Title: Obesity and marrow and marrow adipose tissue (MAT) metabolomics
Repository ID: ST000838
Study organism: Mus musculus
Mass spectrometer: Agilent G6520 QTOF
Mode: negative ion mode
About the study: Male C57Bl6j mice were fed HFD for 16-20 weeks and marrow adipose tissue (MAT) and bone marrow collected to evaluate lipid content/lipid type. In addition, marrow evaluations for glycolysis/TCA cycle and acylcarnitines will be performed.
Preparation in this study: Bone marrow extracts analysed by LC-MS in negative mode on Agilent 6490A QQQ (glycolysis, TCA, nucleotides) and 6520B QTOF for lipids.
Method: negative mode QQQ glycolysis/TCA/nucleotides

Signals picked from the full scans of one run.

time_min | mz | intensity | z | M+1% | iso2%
14.75 | 464.265 | 6.9e2 | - | - | -
14.75 | 665.333 | 6.8e2 | - | - | -
14.77 | 471.259 | 1.2e3 | - | - | -
14.77 | 330.980 | 1.0e3 | - | - | -
14.77 | 500.268 | 9.3e2 | - | - | -
14.77 | 319.096 | 7.4e2 | - | - | -
14.77 | 617.344 | 6.7e2 | - | - | -
14.78 | 367.068 | 1.3e3 | - | - | -
14.78 | 177.041 | 9.5e2 | - | - | -
14.78 | 119.021 | 9.3e2 | - | - | -
14.78 | 281.249 | 7.3e2 | - | - | -
14.78 | 544.294 | 7.2e2 | - | - | -
14.78 | 579.334 | 6.9e2 | - | - | -
14.78 | 417.192 | 6.8e2 | - | - | -
14.80 | 586.345 | 7.3e2 | - | - | -
14.80 | 374.148 | 7.0e2 | - | - | -
14.82 | 519.277 | 7.6e2 | - | - | -
14.82 | 330.087 | 7.5e2 | - | - | -
14.83 | 474.247 | 1.2e3 | - | - | -
14.83 | 360.143 | 1.1e3 | - | - | -
14.83 | 514.294 | 9.8e2 | - | - | -
14.83 | 544.305 | 9.3e2 | - | - | -
14.83 | 333.115 | 7.9e2 | - | - | -
14.83 | 477.268 | 7.1e2 | - | - | -
14.83 | 325.183 | 7.1e2 | - | - | -
14.85 | 348.875 | 1.2e3 | - | - | -
14.85 | 289.099 | 9.9e2 | - | - | -
14.85 | 637.345 | 9.4e2 | - | - | -
14.85 | 546.305 | 9.3e2 | - | - | -
14.85 | 485.267 | 8.0e2 | - | - | -
14.85 | 636.361 | 7.7e2 | - | - | -
14.85 | 263.056 | 7.7e2 | - | - | -
14.87 | 294.892 | 8.9e2 | - | - | -
14.87 | 475.275 | 7.0e2 | - | - | -
14.87 | 241.218 | 7.0e2 | - | - | -
14.87 | 518.284 | 6.9e2 | - | - | -
14.88 | 417.187 | 7.7e2 | - | - | -
14.88 | 332.130 | 7.2e2 | - | - | -
14.88 | 333.109 | 6.7e2 | - | - | -
14.90 | 270.902 | 9.6e2 | - | - | -
